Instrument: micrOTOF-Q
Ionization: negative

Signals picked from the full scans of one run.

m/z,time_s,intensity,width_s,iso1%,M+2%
291.195,592,9.2e2,3,-,-
562.318,598,2.0e3,3,39,-
316.948,599,1.4e3,8,-,-
721.374,603,7.7e3,3,40,13
675.365,603,9.8e2,3,51,28
789.363,603,1.6e3,3,40,-
316.949,605,1.2e3,8,-,-
411.107,605,1.1e3,4,-,-
410.103,607,2.6e3,4,-,-
474.261,607,1.2e3,2,40,-
562.317,611,7.0e3,3,34,8
630.308,611,1.1e3,4,42,-
378.920,614,9.0e2,4,-,-
242.943,615,1.6e3,47,-,-
180.972,617,8.9e2,10,-,-
248.960,618,2.0e3,19,-,-
309.152,620,9.2e2,9,-,-
265.147,621,3.3e4,4,17,7
333.134,622,4.4e3,4,14,-
433.126,623,9.1e2,2,-,-
577.273,626,1.3e3,3,28,21
248.963,626,1.3e3,4,-,-
297.152,626,4.5e4,7,19,8
365.140,626,6.4e3,7,-,-
433.128,627,1.1e3,5,-,-
242.942,629,1.3e3,7,-,-
533.297,630,1.7e3,4,33,-
180.972,630,9.5e2,4,-,-
377.194,632,1.5e3,4,-,-
309.206,633,7.0e3,3,20,-
311.170,633,1.3e3,2,-,-
433.126,634,1.3e3,5,19,-
297.152,634,5.6e4,5,20,8
501.115,635,9.4e2,6,-,-
365.140,635,7.6e3,6,19,7
564.327,637,1.1e3,4,-,-
500.279,639,9.0e2,4,-,-
505.258,640,1.6e3,4,-,-
723.391,642,1.5e3,3,29,-
242.943,642,1.5e3,9,-,-
747.394,645,1.3e3,3,-,-
293.212,645,8.8e2,4,-,-
174.956,646,1.5e3,9,-,-
248.960,647,2.1e3,15,-,-
559.315,647,5.0e3,3,30,-
476.280,647,8.7e2,4,-,-
277.147,649,1.0e3,4,-,-
377.194,649,1.9e3,3,22,-
309.207,650,7.2e3,4,19,-
564.334,650,3.9e3,3,31,8
451.203,650,8.8e2,2,-,-
500.279,651,4.7e3,4,36,-
588.334,654,2.6e3,4,36,9
379.156,657,1.6e3,9,-,-
313.167,658,1.0e3,4,-,-
513.308,660,3.1e3,4,33,-
627.304,660,2.1e3,3,44,12
559.315,660,2.6e4,4,32,8
174.956,660,1.2e3,17,-,-
112.986,660,2.2e3,9,-,-
180.973,660,1.5e3,6,-,-
540.333,661,1.5e3,3,38,11
248.961,661,3.0e3,15,-,-
316.948,661,2.0e3,14,-,-
242.944,661,1.7e3,18,-,-
384.935,662,9.4e2,9,-,-
583.315,663,1.0e3,4,48,-
323.172,667,1.4e3,4,34,-
699.390,668,1.1e3,3,-,-
323.168,668,1.3e3,7,36,-
451.206,668,9.0e2,4,35,-
571.291,671,1.7e3,4,44,-
310.934,671,8.9e2,6,-,-
452.277,673,4.0e3,3,31,-
441.125,674,1.2e3,10,-,-
515.131,675,1.4e3,24,-,-
535.313,675,1.4e3,3,-,-
309.174,675,2.4e3,4,22,-
540.332,676,9.7e3,4,32,-
608.323,677,9.3e2,4,34,-
535.314,680,1.4e3,3,36,-
481.259,681,1.3e3,3,-,-
325.185,681,1.9e3,4,26,-
323.169,681,1.0e3,3,36,-
295.226,681,9.8e2,3,-,-
313.168,683,8.3e3,8,-,-
379.156,683,1.2e4,23,24,-
314.170,684,1.7e3,6,-,-
311.168,684,1.2e5,9,21,-
381.156,684,1.2e3,8,-,-
447.143,685,2.4e3,11,-,-
441.128,685,1.1e3,6,-,-
645.332,685,8.8e2,4,47,-
507.273,690,1.5e3,4,20,-
555.286,691,1.1e3,5,36,-
561.328,692,1.4e3,4,39,-
174.956,692,1.1e3,15,-,-
242.943,695,1.9e3,7,-,-
585.333,695,2.7e3,4,37,15
310.933,695,1.1e3,3,-,-
481.258,700,3.5e3,3,23,-
566.348,700,1.7e3,4,31,-
483.271,703,1.5e3,5,-,-
393.167,703,8.9e2,3,-,-
287.223,704,4.4e3,4,16,-
555.287,705,3.0e3,4,35,14
561.330,705,6.9e3,4,34,-
180.974,705,1.2e3,6,-,-
242.943,706,1.5e3,22,-,-
585.331,706,7.6e3,4,31,9
248.961,706,3.0e3,31,-,-
112.986,707,1.9e3,35,-,-
316.948,707,1.8e3,20,-,-
242.946,707,1.1e3,4,-,-
311.168,708,1.4e3,10,-,-
384.936,708,9.5e2,5,-,-
393.171,709,1.4e3,8,25,-
353.200,712,1.8e3,4,-,-
353.198,712,1.8e3,4,-,-
242.945,713,1.6e3,3,-,-
319.228,713,1.0e3,4,-,-
174.957,714,1.1e3,25,-,-
180.972,715,9.1e2,8,-,-
537.328,721,1.1e3,3,22,-
518.368,722,1.2e3,4,49,-
242.945,722,1.3e3,4,-,-
311.169,722,9.3e2,4,-,-
483.272,723,3.3e3,4,28,-
355.209,724,1.2e3,4,-,-
287.222,724,4.8e3,4,16,-
397.224,727,9.8e2,3,-,-
267.157,727,1.6e3,3,16,-
328.186,727,1.2e3,6,-,-
199.169,727,1.2e3,2,-,-
529.146,731,9.1e2,8,-,-
529.150,733,9.5e2,12,38,-
537.329,738,5.0e3,3,29,7
316.948,739,1.2e3,9,15,-
257.174,742,1.0e3,3,-,-
325.184,743,8.3e4,9,20,7
393.171,744,9.3e3,9,28,8
529.148,745,1.1e3,10,-,-
461.158,746,2.2e3,10,-,-
263.166,750,1.1e3,3,-,-
242.946,752,9.6e2,4,-,-
174.956,753,9.3e2,30,-,-
329.153,753,3.1e3,3,18,31
397.140,753,1.6e3,3,25,47
563.347,762,1.8e3,4,37,-
180.973,764,9.8e2,13,-,-
257.213,766,9.1e2,3,-,-
384.940,767,9.1e2,3,-,-
242.944,769,1.3e3,26,-,-
174.957,770,1.0e3,8,-,-
378.918,771,8.8e2,20,-,-
325.186,773,1.1e3,3,-,-
325.183,777,1.1e3,4,-,-
174.959,777,9.8e2,3,-,-
384.935,780,1.1e3,19,-,-
295.225,781,1.6e3,4,-,-
174.956,781,9.6e2,16,-,-
295.228,781,1.4e3,4,-,-
325.183,784,9.3e2,16,-,-
340.200,785,9.0e2,3,-,-
384.937,791,9.0e2,5,-,-
371.317,792,1.2e3,4,-,-
339.200,793,2.1e4,17,23,-
407.187,794,3.0e3,7,28,-
341.199,795,1.6e3,5,23,-
242.944,800,1.1e3,20,-,-
384.934,801,1.1e3,8,-,-
605.409,805,9.5e2,4,-,-
384.933,809,1.2e3,6,-,-
242.943,814,9.2e2,14,-,-
384.936,814,9.9e2,10,-,-
271.227,815,3.8e3,4,-,-
340.203,816,4.4e3,6,-,-
407.188,816,3.3e3,6,19,-
341.198,817,1.6e3,6,-,-
475.178,817,9.1e2,5,-,-
339.200,817,2.0e4,6,-,-
301.218,822,1.7e3,1,31,-
180.974,823,9.8e2,7,-,-
345.204,825,3.6e3,4,22,3
277.217,826,5.9e3,3,22,-
413.193,826,9.1e2,4,-,-
481.183,826,9.4e2,4,-,-
299.258,837,1.2e3,3,-,-
452.923,839,1.1e3,26,-,-
180.973,839,1.1e3,21,-,-
242.943,839,9.3e2,18,-,-
621.462,841,1.0e4,6,39,11
689.451,841,1.4e3,5,-,-
384.936,854,1.7e3,33,-,-
619.446,857,2.1e3,5,45,19
620.448,857,1.1e3,3,-,-
316.948,857,2.9e3,48,-,-
520.912,859,9.5e2,18,-,-
353.304,862,1.1e3,3,33,-
384.936,865,1.6e3,13,-,-
398.944,868,9.0e2,3,20,-
439.209,869,9.6e2,4,27,-
371.221,869,2.6e3,3,17,-
303.232,870,8.4e3,3,25,5
371.219,870,3.0e3,4,15,-
353.305,877,1.4e3,4,-,-
279.233,877,4.0e3,3,-,-
347.219,877,1.6e3,4,23,-
384.936,880,1.0e3,6,-,-
321.210,881,1.2e3,7,20,-
452.924,886,1.0e3,5,-,-
180.972,892,9.9e2,3,-,-
112.986,900,2.2e3,88,-,-
316.948,907,3.0e3,31,-,-
452.923,907,1.5e3,27,-,-
248.961,909,3.9e3,33,-,-
520.911,909,9.5e2,27,-,-
384.935,911,1.9e3,30,-,-
180.974,913,1.1e3,8,-,-
459.195,917,1.1e3,9,20,-
323.220,918,6.7e3,6,24,-
533.456,918,4.5e3,5,40,11
601.447,918,1.1e3,4,-,-
255.233,919,4.3e4,4,19,2
511.473,919,1.4e3,3,28,-
355.157,919,1.0e3,2,-,-
601.441,919,9.8e2,4,-,-
391.208,921,1.8e3,7,-,-
355.322,924,1.5e3,3,27,-
248.961,929,3.4e3,12,-,-
473.283,934,1.4e3,7,45,-
485.211,934,9.8e2,4,-,-
281.248,935,6.8e3,3,24,3
349.236,935,3.0e3,4,31,-
417.224,936,1.3e3,5,-,-
180.973,944,9.1e2,24,-,-
419.179,946,2.6e3,4,-,-
420.180,947,9.3e2,3,-,-
835.534,954,8.9e2,6,-,-
520.911,954,1.1e3,8,-,-
180.972,957,8.8e2,4,-,-
419.178,961,1.6e3,3,29,-
112.986,971,2.2e3,73,-,-
384.936,974,1.9e3,17,-,-
316.948,974,3.1e3,24,-,-
588.904,974,9.2e2,13,-,-
452.923,975,1.5e3,23,-,-
459.405,980,9.7e2,4,-,-
327.289,987,1.8e3,4,-,-
520.912,991,9.5e2,10,-,-
351.249,995,2.2e3,6,-,-
283.264,995,2.9e4,3,24,4
567.541,995,1.4e3,2,39,18
589.521,996,9.9e2,4,56,-
383.353,999,3.6e3,3,-,-
607.425,999,1.6e3,3,44,12
384.936,1001,9.8e2,8,-,-
248.961,1001,2.1e3,10,-,-
447.381,1002,9.1e2,2,42,-
619.425,1010,1.5e3,5,35,-
316.948,1011,1.4e3,4,-,-
981.599,1015,1.0e3,8,-,-
791.507,1026,4.2e3,4,-,-
792.509,1027,2.4e3,3,31,-
443.247,1028,6.1e3,4,39,22
621.440,1030,2.4e3,4,49,-
316.947,1035,2.2e3,6,-,-
384.936,1035,1.2e3,4,-,-
452.924,1036,9.0e2,4,-,-
248.960,1036,2.6e3,8,-,-
112.986,1037,2.1e3,19,-,-
409.330,1041,1.1e3,3,33,-
514.418,1045,9.7e2,3,-,-
248.960,1047,1.9e3,5,-,-
316.949,1048,1.7e3,4,-,-
983.614,1052,8.8e2,6,-,-
355.322,1056,1.1e3,5,-,-
452.923,1058,9.9e2,7,-,-
384.935,1060,1.2e3,7,-,-
248.961,1060,2.2e3,9,-,-
843.539,1063,1.4e3,3,59,-
793.521,1064,1.4e3,5,-,-
311.294,1064,1.4e3,4,27,-
375.326,1065,3.8e3,4,33,-
421.330,1066,1.1e3,3,-,-
411.383,1067,1.2e3,4,38,-
452.924,1070,1.1e3,4,-,-
112.986,1071,2.8e3,28,5,-
248.961,1071,2.7e3,6,-,-
316.948,1071,2.1e3,7,-,-
384.937,1071,1.5e3,5,-,-
819.539,1074,3.7e3,6,-,-
820.542,1075,2.0e3,6,-,-
325.183,1075,9.5e2,25,-,-
180.974,1077,9.7e2,7,-,-
384.937,1078,2.0e3,4,13,-
452.924,1078,1.2e3,3,-,-
248.961,1079,2.8e3,5,-,-
316.950,1079,2.7e3,5,-,-
477.085,1082,1.3e3,2,-,-
321.043,1082,1.2e3,3,-,-
877.729,1082,1.2e3,6,-,-
945.253,1082,1.1e3,15,-,-
278.982,1082,1.1e3,1,-,-
199.038,1082,9.8e2,5,-,-
462.111,1082,4.4e3,15,-,-
695.177,1082,2.4e3,14,-,-
901.737,1082,2.1e3,15,-,-
851.728,1082,1.4e3,12,-,-
824.879,1082,1.1e3,4,-,-
997.273,1082,1.1e3,2,-,-
567.145,1082,9.8e2,6,-,-
979.598,1082,9.5e2,3,-,-
824.214,1083,5.7e3,14,-,-
928.747,1083,2.7e3,14,-,-
642.155,1083,9.5e2,2,-,-
200.038,1083,8.1e3,16,-,-
747.192,1083,3.0e3,14,52,-
745.692,1083,2.6e3,14,-,-
668.669,1083,2.5e3,13,-,-
823.213,1083,2.4e3,14,-,-
979.762,1083,2.1e3,14,-,-
487.039,1083,1.8e3,9,-,-
330.997,1083,1.7e3,9,-,-
928.592,1083,1.3e3,9,45,-
458.105,1083,1.3e3,14,-,-
911.242,1083,1.1e3,2,-,-
893.909,1083,1.0e3,14,-,-
876.902,1083,1.0e3,2,-,-
946.255,1083,9.2e2,14,-,-
305.067,1083,5.2e4,15,-,-
460.106,1083,2.1e4,15,-,-
772.700,1083,4.5e3,14,-,-
850.723,1083,3.5e3,14,-,-
771.197,1083,2.6e3,14,116,-
875.229,1083,2.2e3,14,114,-
307.071,1083,1.8e3,15,-,-
667.670,1083,1.4e3,7,-,-
859.225,1083,1.2e3,15,-,-
841.889,1083,1.1e3,7,98,-
539.055,1083,9.8e2,9,-,-
278.986,1083,9.6e2,5,-,-
357.080,1084,4.3e4,15,-,-
511.121,1084,4.9e3,15,-,-
902.740,1084,2.8e3,13,79,-
954.252,1084,2.6e3,14,69,-
797.206,1084,1.8e3,12,-,-
963.254,1084,1.3e3,4,42,-
515.128,1084,1.3e3,14,-,-
955.755,1084,9.5e2,12,-,-
875.888,1084,9.0e2,2,-,-
253.053,1084,4.4e4,16,8,-
409.094,1084,3.6e4,15,-,-
304.066,1084,2.1e4,15,-,-
356.079,1084,2.0e4,15,-,-
252.052,1084,1.4e4,16,-,-
565.138,1084,1.3e4,15,18,-
149.026,1084,8.4e3,15,-,-
303.064,1084,3.6e3,16,-,-
849.221,1084,1.5e3,14,-,-
670.174,1084,1.4e3,14,-,-
799.711,1084,1.3e3,13,-,-
910.911,1084,1.3e3,14,45,-
876.578,1084,1.1e3,2,-,-
963.596,1084,1.0e3,13,-,-
201.039,1084,3.4e4,16,7,2
617.153,1084,9.6e3,15,-,-
459.106,1084,6.6e3,15,-,-
97.012,1084,5.7e3,17,-,-
720.686,1084,3.7e3,15,-,-
929.247,1084,2.6e3,13,26,-
997.938,1084,1.5e3,14,-,-
893.573,1084,1.3e3,8,34,-
945.924,1084,1.2e3,12,-,-
928.900,1084,1.1e3,2,-,-
513.123,1085,2.0e4,15,-,-
358.083,1085,4.3e3,14,36,-
746.693,1085,4.1e3,15,-,-
719.685,1085,2.2e3,13,-,-
953.252,1085,1.5e3,14,-,-
510.120,1085,1.3e3,13,-,-
996.934,1085,9.4e2,11,97,-
408.093,1085,1.9e4,15,-,-
721.184,1085,5.8e3,14,-,-
306.070,1085,4.7e3,15,-,-
824.716,1085,4.4e3,14,99,-
355.079,1085,4.2e3,15,-,-
615.151,1085,3.6e3,14,-,-
826.224,1085,8.8e2,7,-,-
695.680,1085,8.8e2,10,-,-
461.108,1085,3.4e4,15,-,-
564.137,1085,1.1e4,15,-,-
876.231,1085,4.5e3,14,76,-
850.222,1085,3.8e3,14,76,-
823.714,1085,3.1e3,14,-,-
618.156,1085,1.8e3,15,-,-
693.677,1085,1.7e3,13,-,-
962.586,1085,1.1e3,6,-,-
927.904,1085,1.0e3,3,-,-
772.199,1086,6.5e3,14,72,-
